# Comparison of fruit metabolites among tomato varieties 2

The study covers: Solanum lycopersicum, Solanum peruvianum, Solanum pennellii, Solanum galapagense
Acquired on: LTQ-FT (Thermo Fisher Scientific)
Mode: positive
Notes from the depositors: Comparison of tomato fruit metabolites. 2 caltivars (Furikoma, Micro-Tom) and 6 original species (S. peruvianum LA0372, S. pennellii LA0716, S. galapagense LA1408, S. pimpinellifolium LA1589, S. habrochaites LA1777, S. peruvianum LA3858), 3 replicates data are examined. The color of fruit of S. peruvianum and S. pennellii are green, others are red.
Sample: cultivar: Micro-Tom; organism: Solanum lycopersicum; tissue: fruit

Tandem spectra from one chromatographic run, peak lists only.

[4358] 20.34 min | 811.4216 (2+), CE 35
MAIN PEAKS (> 25 %): [680.4959 736.9666]
OTHER PEAKS (≤ 25 %): [665.8784 666.4984 679.8596 722.9380 736.3353 737.8733 788.3195 788.9388 793.3123 794.0211 802.1172 1065.4873 1066.4911 1164.5562 1165.5603 1166.5254 1222.5076]

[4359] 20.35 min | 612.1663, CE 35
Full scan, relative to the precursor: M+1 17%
MAIN PEAKS (> 25 %): [303.0454 304.1487 398.2618 399.2664 449.2622 450.2321 451.2496 466.0835]
OTHER PEAKS (≤ 25 %): [195.1214 366.2760 367.3184 370.2667 397.2974 400.3378 438.1126 439.2812 448.1735 464.7983 579.1895 580.4237 593.3710 594.3340]

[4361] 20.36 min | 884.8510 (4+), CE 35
MAIN PEAKS (> 25 %): [855.5317 856.2661 864.5760 867.1520 868.9343 871.2250 871.8436 1055.5415 1061.3479 1067.5920 1074.3037 1075.2668 1080.9634 1086.6399]
OTHER PEAKS (≤ 25 %): [830.6694 848.5049 852.0041 1046.6969 1080.1442 1112.6130 1129.7288 1130.6335]

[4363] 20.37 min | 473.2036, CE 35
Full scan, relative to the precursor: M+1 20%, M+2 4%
MAIN PEAKS (> 25 %): [207.0991 454.9024]
OTHER PEAKS (≤ 25 %): [149.0877 189.1954 225.0226 231.0742 249.0303 392.0681 429.1926 437.0189 454.2154]

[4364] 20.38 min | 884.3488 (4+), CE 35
MAIN PEAKS (> 25 %): [846.9802 851.4610 855.7596 864.3388 866.7168 868.6078 871.1523 1055.5225 1061.4296 1067.3525 1080.5610 1086.0837]
OTHER PEAKS (≤ 25 %): [839.3301 848.0599 859.8829 1048.0109 1074.3286 1086.7424 1090.8523 1100.5227 1125.9727 1130.0295]

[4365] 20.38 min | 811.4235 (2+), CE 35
MAIN PEAKS (> 25 %): [680.4279 736.9466]
OTHER PEAKS (≤ 25 %): [666.2685 723.0357 727.9830 737.8947 788.4860 793.6545 802.1745 1065.4967 1066.5031 1164.5547 1165.5452 1166.5525 1222.5012]

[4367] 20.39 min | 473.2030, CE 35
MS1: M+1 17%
MAIN PEAKS (> 25 %): [207.1289 454.8385]
OTHER PEAKS (≤ 25 %): [189.1901 225.1534 231.0619 249.0496 392.3263 419.0420 436.1379 436.9573 453.8606]

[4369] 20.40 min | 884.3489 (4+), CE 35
MAIN PEAKS (> 25 %): [851.5275 855.7321 864.4860 865.1606 866.9276 868.7253 869.3998 871.3654 1067.5913 1074.7573 1081.0355 1086.3649 1087.1498]
OTHER PEAKS (≤ 25 %): [835.4449 839.7252 848.4332 862.4167 1061.1855 1062.1414 1069.0758 1080.0935 1124.8009]

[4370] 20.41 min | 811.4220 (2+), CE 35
MAIN PEAKS (> 25 %): [680.2418 736.7348 737.5214]
OTHER PEAKS (≤ 25 %): [666.5342 680.9874 722.8192 723.5619 727.7910 728.6311 788.5665 789.4097 793.2162 794.0554 994.5257 995.4892 1065.5576 1066.4810 1164.6307 1165.5984 1166.6129 1222.5044]

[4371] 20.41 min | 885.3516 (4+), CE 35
MAIN PEAKS (> 25 %): [856.0436 867.0060 868.7313 869.3793 871.5775 1061.9010 1067.4824 1068.2649 1080.6191 1086.2905 1087.1167]
OTHER PEAKS (≤ 25 %): [847.1599 848.1577 857.2442 865.0074 867.7512 1056.3301 1075.4111 1081.4365 1118.9435 1124.7860 1130.4082]

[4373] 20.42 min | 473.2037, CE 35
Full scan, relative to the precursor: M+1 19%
MAIN PEAKS (> 25 %): [207.1226 436.8077 454.8932]
OTHER PEAKS (≤ 25 %): [149.1879 161.2099 224.9049 231.1220 248.9114 311.2893 429.1242 453.9885]

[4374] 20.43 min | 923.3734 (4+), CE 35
MAIN PEAKS (> 25 %): [875.6810 896.1271 900.6090 904.9518 1172.9646 1173.6420]
OTHER PEAKS (≤ 25 %): [871.5346 873.0539 884.8300 891.4175 893.6465 894.9936 897.8759 898.5659 903.3923 1061.5850 1086.2555 1161.0997 1163.9983 1166.9659 1167.7820 1206.5554]
